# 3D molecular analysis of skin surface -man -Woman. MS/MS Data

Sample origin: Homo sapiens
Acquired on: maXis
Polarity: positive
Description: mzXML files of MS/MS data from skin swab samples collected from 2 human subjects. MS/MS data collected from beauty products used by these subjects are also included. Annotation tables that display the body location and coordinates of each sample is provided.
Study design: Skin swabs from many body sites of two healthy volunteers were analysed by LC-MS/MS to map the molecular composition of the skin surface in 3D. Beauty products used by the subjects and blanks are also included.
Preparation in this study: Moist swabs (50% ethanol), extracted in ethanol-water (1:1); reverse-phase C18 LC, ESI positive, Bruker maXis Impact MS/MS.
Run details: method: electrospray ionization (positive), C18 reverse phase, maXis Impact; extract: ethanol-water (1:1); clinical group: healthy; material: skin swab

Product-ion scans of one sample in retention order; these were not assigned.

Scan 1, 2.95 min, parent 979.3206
strong (>30%): 501.1586
medium (5-30%): 154.0173 158.9996 185.0736 335.6581 358.0856 392.0633 396.2162 397.1597 403.0838 461.2337 470.2322 474.0163 494.0309 498.6647 501.9904 502.0884 502.1607 504.1555 580.1727 593.2083 615.2528 618.9263 691.1627 719.1416 737.2574 862.1185 976.8475

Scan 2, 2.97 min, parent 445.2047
strong (>30%): 117.0658 121.0989 145.0975 159.1151 175.0774 247.1385 265.1456 266.1502 284.1645 285.1316 296.0802 365.1214 385.3414 390.1660 407.2403 434.6972 443.2500
medium (5-30%): 193.0838 283.1656 287.1685 295.0879 355.0675 399.8773 414.9418 442.2407 442.2951

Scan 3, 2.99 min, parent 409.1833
strong (>30%): 409.1831
medium (5-30%): 124.0406 129.0760 136.0557 136.0789 151.0674 179.7831 213.1059 225.0446 233.0813 235.9647 239.1335 251.1237 268.0858 278.1573 323.2240 343.1232 359.2426 363.1918 407.2381

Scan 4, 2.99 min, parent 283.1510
strong (>30%): 281.1416 283.1497
medium (5-30%): 95.0894 125.1113 141.0882 173.1576 197.1148 198.1249 207.1310 211.0827 213.1320 219.1333 244.2358 245.2322 247.1246 248.0798 256.2688 257.0883 259.0195 265.1407 266.1763 272.2504 281.1006

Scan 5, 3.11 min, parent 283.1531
strong (>30%): 265.1367 281.1339 283.1511
medium (5-30%): 101.0149 120.9411 123.1155 132.9532 144.0658 163.0758 165.0592 169.0387 177.1638 207.2081 215.0246 223.0840 225.1155 227.0733 236.0805 240.1777 243.0642 245.1228 247.1264 247.1587 251.0797 251.1991 268.0724 272.9138 274.1614

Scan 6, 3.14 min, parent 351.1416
strong (>30%): 181.0437 191.0645 231.0195 336.1977 351.1403
medium (5-30%): 221.0880 269.1328 283.1520 289.2802 313.1731 333.2118 346.8346 349.1924
weak (<5%): 322.7124

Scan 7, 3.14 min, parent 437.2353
strong (>30%): 221.0762 305.1104 434.6596 437.2336
medium (5-30%): 143.1048 169.0234 193.0837 195.0718 211.1404 212.0901 223.1318 239.0657 241.7629 273.0752 274.0892 289.2362 295.1937 300.0488 302.1002 321.3231 325.0586 352.2003 355.0823 387.0661 395.1865 399.0616 401.2913 404.1031

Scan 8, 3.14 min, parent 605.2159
strong (>30%): 146.0604 168.0441 219.8291 229.1025 252.0676 263.0034 267.1480 272.1190 277.1224 284.1744 289.0704 327.1072 337.1216 359.2236 361.2295 365.1319 365.1630 392.1260 492.1169 503.2438 521.1439 550.7970 561.1780 567.3431 585.3806 600.8185 603.2023 603.2889

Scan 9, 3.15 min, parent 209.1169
strong (>30%): 105.0310 107.0477 119.0466 119.0857 125.9855 127.0736 149.0656 149.0899 149.8102 151.1114 160.0201 165.9607 166.9545 171.0243 171.8113 175.0852 177.0554 191.1278 193.1252 204.0289 207.0937 209.1168
medium (5-30%): 123.0759

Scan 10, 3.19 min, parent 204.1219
strong (>30%): 99.0801 143.9920 157.0680 158.1192 159.1146 175.1091 186.1067 189.0917
medium (5-30%): 115.0545 136.0302 145.9258

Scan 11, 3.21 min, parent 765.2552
strong (>30%): 267.1522 707.6165 765.2599
medium (5-30%): 123.0429 143.1239 200.9872 243.9654 249.1218 265.1027 283.1120 295.0879 303.1392 323.1455 356.4416 377.1610 395.0879 411.1517 441.1239 522.1377 534.1189 570.1536 603.2120 604.2732 665.6838 667.7241 675.2179 685.5491 762.2331

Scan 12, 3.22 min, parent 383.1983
strong (>30%): 106.1293 207.7618 244.1395 367.2810 381.1864 383.1963
medium (5-30%): 105.0698 107.9600 121.0639 219.0214 221.1355 225.1164 226.1149 226.7829 233.1695 258.0819 264.1087 267.0832 271.3350 325.0553 325.2025 327.8891 337.1767 340.1068 340.2206 363.2337 381.1179 381.2288

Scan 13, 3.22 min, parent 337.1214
strong (>30%): 105.0703 117.0615 125.0980 155.0863 201.1368 217.0142 221.1148 226.2137 234.1035 237.1066 242.0479 253.0705 255.0278 276.1163 277.0167 290.0800 296.1385 297.1257 299.2876 305.1003 307.2142 317.1342 318.1630 321.1129 321.1485 335.0931 335.1842

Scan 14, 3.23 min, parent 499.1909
strong (>30%): 499.1954
medium (5-30%): 97.0696 119.0467 151.0210 153.0172 153.0572 155.0739 174.9300 181.0489 199.0702 217.0582 246.1152 257.1476 323.1133 327.1724 341.1354 358.2024 359.2956 367.2162 372.9365 397.1320 401.1481 406.1586 414.4637 443.8327 496.1966 496.6889 497.2242

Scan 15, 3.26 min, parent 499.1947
strong (>30%): 181.0497 499.1948
medium (5-30%): 151.0478 182.0560 190.0645 211.0826 226.0879 246.1556 249.1083 253.0862 257.1362 267.1526 268.1567 283.1554 284.1241 295.0809 325.0982 385.0834 393.6727 400.1599 410.1512 433.2832 480.2373 483.1685 487.7160 493.2878 497.1844 497.2296

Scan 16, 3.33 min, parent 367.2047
strong (>30%): 365.1320
medium (5-30%): 119.0929 122.0316 161.0642 165.0671 171.0738 173.0790 189.1601 200.9560 206.9506 212.8416 216.0974 219.0744 222.1399 222.2527 228.0944 251.1172 266.0757 287.0504 297.0879 315.0428 317.2156 333.2083 343.1000 346.1456 347.1870 349.1628 365.2029

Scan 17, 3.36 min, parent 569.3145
strong (>30%): 151.0332 267.1515 395.1591 464.1191 473.2106 561.2255 567.2504 567.7874 569.3210
medium (5-30%): 137.0558 152.0599 181.0477 202.0637 249.1092 251.1333 275.0953 287.1416 295.1460 310.9547 323.1438 323.1812 324.1516 338.1141 365.1347 414.2772 438.2067 540.1570 567.3482

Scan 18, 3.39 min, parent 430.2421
strong (>30%): 99.0405 105.0699 147.0967 183.0538 185.1143 188.1078 203.0665 209.0347 209.1181 216.1189 226.0851 226.1060 242.0635 246.9903 249.1093 267.0867 367.0599 410.2241 415.1367 427.7250 428.2227 430.2377 430.2448
medium (5-30%): 99.0781 379.0769 386.1820 395.2384 415.2340

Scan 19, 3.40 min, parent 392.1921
strong (>30%): 260.1505 392.1926
medium (5-30%): 75.0884 125.1003 137.0513 140.0453 155.1111 159.0725 171.9576 172.0960 174.9011 181.0800 186.0796 188.0559 188.1023 210.7851 219.0967 221.1268 227.2388 235.1187 242.1440 242.7763 261.1614 262.1523 279.1110 282.0782 313.1770 383.1412

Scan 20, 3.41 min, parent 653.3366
strong (>30%): 111.0969 125.0558 136.0024 168.0443 181.0450 267.1288 295.0641 303.0388 309.1712 325.0805 327.1040 327.1358 333.1738 339.1826 349.1891 356.1750 382.1912 429.0474 469.1583 505.1393 517.9008 548.6277 584.8469 646.1260 653.3406
medium (5-30%): 185.1197 344.1012 634.1010

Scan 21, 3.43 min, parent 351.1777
strong (>30%): 105.0739 155.0813 183.0780 207.1025 216.1443 235.1400 257.1682 267.1677 303.0733 310.0873 316.1992 321.2020 331.1263 333.0740 335.1472 348.1483 349.2484 351.1769
medium (5-30%): 151.0088 191.0674 207.1254 232.0615 252.1025 264.1702 272.0994 289.0199 307.1653 319.0831

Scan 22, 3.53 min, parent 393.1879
strong (>30%): 167.0652 393.1888
medium (5-30%): 77.9804 100.9951 110.0358 121.0333 151.0797 159.1000 166.9238 192.1364 213.7631 221.1148 227.0587 236.8707 237.0392 243.0647 265.0768 271.2105 285.1451 298.8884 299.0019 312.1457 314.9652 351.0138 370.6684 375.2655 377.3234 391.1889

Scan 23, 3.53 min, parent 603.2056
strong (>30%): 603.2073
medium (5-30%): 151.0381 155.0714 181.0540 253.0737 257.1427 260.0970 265.1400 267.1525 290.1647 309.1744 333.0559 360.2130 362.1307 383.1411 393.1913 449.1824 457.3648 463.5405 474.7186 519.6777 531.1332 562.5750 573.7903 584.3366 586.2531 592.2004 601.3380

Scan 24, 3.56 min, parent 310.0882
strong (>30%): 137.1258 190.0784 219.0569 241.0643 287.1147 303.8328 308.1536 310.0909
medium (5-30%): 99.0425 131.0874 133.1371 136.0721 147.1136 197.0200 197.1094 203.0836 225.0896 236.0811 237.0916 245.0672 252.1089 253.1561 266.1441 277.1725 281.1797 289.1452 293.1799 295.1256

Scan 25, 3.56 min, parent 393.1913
strong (>30%): 109.1046 145.0089 149.0212 159.0951 160.9936 167.0677 168.0706 179.1194 209.1153 211.0981 252.1342 253.1276 261.1575 265.1190 268.0795 280.0229 281.1497 298.0632 306.8795 309.1220 339.2376 364.6957 370.1820 375.2194 391.1379 391.2009 391.2914 393.1909

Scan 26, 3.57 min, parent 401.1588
strong (>30%): 111.0843 153.0556 156.0868 157.0681 173.0719 174.0782 205.0796 212.1077 213.0770 218.0917 233.1301 248.1145 257.2545 272.1061 272.1487 275.1647 281.1230 306.1512 311.1725 329.1880 332.1195 368.1017 369.1946 371.0671 383.1542 384.7362 393.2229 399.1967

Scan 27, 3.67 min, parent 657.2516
strong (>30%): 181.0508 182.0543 199.0597 343.1005 654.0988
medium (5-30%): 89.0497 109.0319 141.0671 153.0556 181.0050 245.0736 266.2806 279.1444 293.1050 301.1065 337.1587 344.1127 381.1920 397.1441 411.1520 441.6511 492.1839 548.1945 549.1082 559.2709 589.3322 623.2273 640.4270

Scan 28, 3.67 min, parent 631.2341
strong (>30%): 631.2296
medium (5-30%): 106.8647 146.1280 155.0665 230.0770 282.0884 283.0888 288.0768 289.1115 311.1656 316.8652 319.1474 328.7405 335.1845 336.1034 337.1624 351.1707 365.1462 389.1920 401.0527 425.6613 432.1286 499.2964 554.3209 610.1886 613.6202 618.2041 628.5053

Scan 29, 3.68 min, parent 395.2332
strong (>30%): 102.1345 119.0837 120.0914 125.0558 261.1576 276.1199 314.1853 315.2022 335.1845 339.1938 358.6963 359.2204 370.2511 373.0675 377.1420 383.1336 391.1026 393.1815 393.2277 395.2361
medium (5-30%): 127.1119 227.1578 283.1725 303.1533 311.1446 339.1021 376.2110 393.1440

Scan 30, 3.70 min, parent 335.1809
strong (>30%): 106.0433 196.0045 223.1263 333.1833 335.1854
medium (5-30%): 107.0891 123.0386 125.0959 141.0648 150.0907 167.7968 193.0786 199.1378 207.1400 207.1629 212.0036 257.0760 265.0901 267.0933 274.0469 288.1209 293.1801 311.0675 316.1748 327.7238 331.1665
weak (<5%): 310.1695

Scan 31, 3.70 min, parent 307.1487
strong (>30%): 99.0525 123.0430 134.0966 138.0551 140.9820 161.8814 191.0347 194.9777 195.1000 197.1123 198.0804 199.2137 223.1441 239.0970 239.9410 247.0938 258.0535 259.1129 263.1170 263.1493 266.0728 273.1218 287.0914 289.1725 291.1797 291.2063 305.1417 305.2154

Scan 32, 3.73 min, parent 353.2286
strong (>30%): 351.1727 353.2295
medium (5-30%): 106.0780 116.0708 120.0760 139.9815 143.0572 158.1073 170.0990 238.1250 239.0842 241.0672 251.0417 253.0323 273.0786 283.1219 286.2854 293.1319 308.1636 320.1682 335.1986 335.2166 341.1131 342.1174 344.1747 347.1906 351.0732 351.2173

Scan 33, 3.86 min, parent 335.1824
strong (>30%): 221.0820 313.1061 333.1615 335.1837
medium (5-30%): 123.8543 152.0548 175.1089 192.0755 204.9995 218.8622 219.2039 235.0940 254.1003 254.1447 265.1380 273.0422 279.1073 282.1514 292.0083 293.1249 295.0158 303.0834 310.1968 312.1841 318.7025 319.1432 333.1282 333.2045

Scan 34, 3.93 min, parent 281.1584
strong (>30%): 79.0279 93.0337 107.0128 107.0485 119.0814 121.0683 121.0990 125.0602 129.0942 133.0659 137.0582 141.0764 155.0342 157.0655 163.0685 167.0627 187.1113 199.0730 203.0835 207.0652 220.0861 221.0290 223.1333 225.0911 238.2235 247.1623 262.1458 265.1578

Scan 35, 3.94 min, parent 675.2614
strong (>30%): 151.0395 181.0505 313.0930
medium (5-30%): 98.0645 153.0409 169.0468 199.0609 295.0735 296.0771 314.0985 315.0961 325.0891 327.1623 331.1544 332.1566 337.1082 343.1058 344.1074 345.1772 365.1349 365.1762 369.1719 378.2251 403.0722 490.0006 546.0437 623.7095 644.9683

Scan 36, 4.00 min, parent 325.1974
strong (>30%): 102.9102 147.0820 179.1777 183.9433 211.1259 252.1560 263.1325 266.0333 267.2683 288.0864 323.1093 323.1424 323.1828 323.2990
medium (5-30%): 152.0597 191.1388 201.1704 207.0307 209.1092 215.7580 221.1087 251.0920 251.1632 253.0259 278.0276 283.1050 285.2686 307.1232

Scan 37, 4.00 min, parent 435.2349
strong (>30%): 127.0421 137.0674 167.0393 172.1689 172.9925 179.0312 211.1172 213.1145 217.1577 233.1024 235.0909 235.1642 249.1446 250.1656 278.1172 280.2023 291.1520 307.1700 312.7505 315.0850 325.1483 331.1115 336.0845 343.2115 373.2628 387.1835 399.2524 435.2309

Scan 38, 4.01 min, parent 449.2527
strong (>30%): 91.0515 107.0868 163.1141 213.0825 225.1042 233.0720 245.1417 248.9834 249.1443 250.1436 251.1267 270.1394 287.0975 287.1582 291.0568 299.7558 305.1764 339.1528 352.1703 355.2210 359.2424 366.1905 371.1049 375.2034 407.1977 411.2845 447.1971 447.2368

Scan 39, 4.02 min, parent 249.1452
strong (>30%): 249.1452
medium (5-30%): 129.0556 161.0868 178.0419 206.1295 220.0770 247.1326

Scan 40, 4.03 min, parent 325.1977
strong (>30%): 107.0488 123.0869 155.8355 173.0946 187.1178 189.0724 189.1682 217.0785 225.1371 241.7350 243.0551 248.9865 265.0214 267.1219 285.2798 290.1814 303.2914 307.1714 308.1600 323.1404 323.1797 323.2274 325.1971
medium (5-30%): 190.9820 251.1629 267.1740 291.1960 315.0426

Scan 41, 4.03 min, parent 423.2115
strong (>30%): 105.0310 121.0660 131.0895 135.1170 144.0659 181.0449 207.0965 268.0987 323.1606 407.2238 420.7227 421.2505 423.2175
medium (5-30%): 147.0410 153.0677 157.1726 159.0798 217.1430 250.0901 251.1929 254.0273 263.0873 267.1154 293.1931 361.1424 387.2187 389.2266 399.0655

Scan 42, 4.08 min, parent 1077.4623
strong (>30%): 615.2368 616.2463 617.2603
medium (5-30%): 175.0775 196.1381 205.0852 221.0142 227.1367 295.0469 316.6878 324.9153 483.1975 485.2163 487.1889 499.1626 530.3307 568.1355 615.4601 618.2569 619.2720 625.2159 637.2974 844.8838 847.8021 850.2727 864.8380 1009.3047 1073.3510

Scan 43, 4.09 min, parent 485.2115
strong (>30%): 441.1621 483.1989 485.2177
medium (5-30%): 155.1037 161.0492 181.0505 215.0544 227.1248 229.1390 249.0121 277.1891 316.1109 332.8854 341.1908 347.2133 385.0956 394.1669 410.1880 417.1100 436.3050 442.1615 443.1451 449.2885 475.1526 482.1837 482.6923 482.7535 483.0422

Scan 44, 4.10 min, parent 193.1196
strong (>30%): 102.0460 111.0026 120.0827 133.1027 146.9809 161.0517 166.0148 191.0758 191.0978 191.1556
medium (5-30%): 109.0651 118.9643

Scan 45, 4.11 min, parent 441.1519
strong (>30%): 441.1516
medium (5-30%): 100.0352 109.0982 133.0948 149.1264 173.0737 231.1314 233.0811 268.3008 277.1456 278.1272 281.1560 334.1207 341.1277 368.1432 370.1049 391.2476 407.2676 412.6782 415.7325 421.1719 425.2172 438.2396 438.7981 439.1401 439.1901 439.2393 439.2656

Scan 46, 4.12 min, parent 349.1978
strong (>30%): 349.1992
medium (5-30%): 99.0423 104.9943 124.0804 130.0933 155.0712 163.8291 171.1024 190.1659 192.0810 197.1276 208.0227 211.0854 211.1230 213.9783 223.0990 242.0694 247.0901 249.1090 250.1468 257.1935 267.0504 304.0718 306.1717 312.3107 332.1989 333.1682 347.1852

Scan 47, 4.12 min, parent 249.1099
strong (>30%): 161.1323 187.0853 208.0888 247.0602 247.1276 249.1116
medium (5-30%): 113.0542 135.0510 148.9878 161.1020 175.0325 203.1485 214.0162 215.0394 217.0697 220.0002 226.1027 230.9529 232.0734 233.1541

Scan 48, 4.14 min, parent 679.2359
strong (>30%): 175.1221 213.0797 213.9900 245.0763 255.1325 265.1543 271.0922 281.0693 293.1454 298.1109 309.0971 323.1917 324.1979 337.1216 337.8273 352.3011 393.1238 406.4310 470.1455 485.7267 544.3325 557.9952 570.6712 576.1187 619.3765 676.2055 677.2218 679.2425

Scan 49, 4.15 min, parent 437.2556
strong (>30%): 108.0881 134.9158 160.1309 211.1693 221.1827 223.0931 231.1042 247.8478 260.9353 283.0883 301.0978 304.0684 321.1197 327.7807 334.1898 341.6573 350.2010 361.1955 385.7828 395.1153 401.1916 401.2265 403.2193 411.1110 413.3983 417.2029 435.1893 435.2420

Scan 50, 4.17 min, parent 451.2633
strong (>30%): 179.1087 449.2487 451.2614
medium (5-30%): 126.0571 144.0923 167.0653 170.0680 181.0531 217.1140 224.0218 227.1307 233.0419 243.1237 250.1093 267.1516 271.1679 289.1756 297.1155 309.1325 337.1951 363.2148 377.2114 393.1834 395.3254 431.2184 433.2325 446.9159 448.2212

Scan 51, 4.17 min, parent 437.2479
strong (>30%): 186.0904 329.8997 357.3215 390.2448 417.2074 434.2660 435.2423 437.2433
medium (5-30%): 111.0571 223.0934 235.1797 250.1502 251.0829 277.1758 306.1651 323.1527 326.7225 333.2413 335.1966 349.2039 360.0129 381.1607 393.2426 403.9275 417.2568 418.2122 422.2188 435.1990
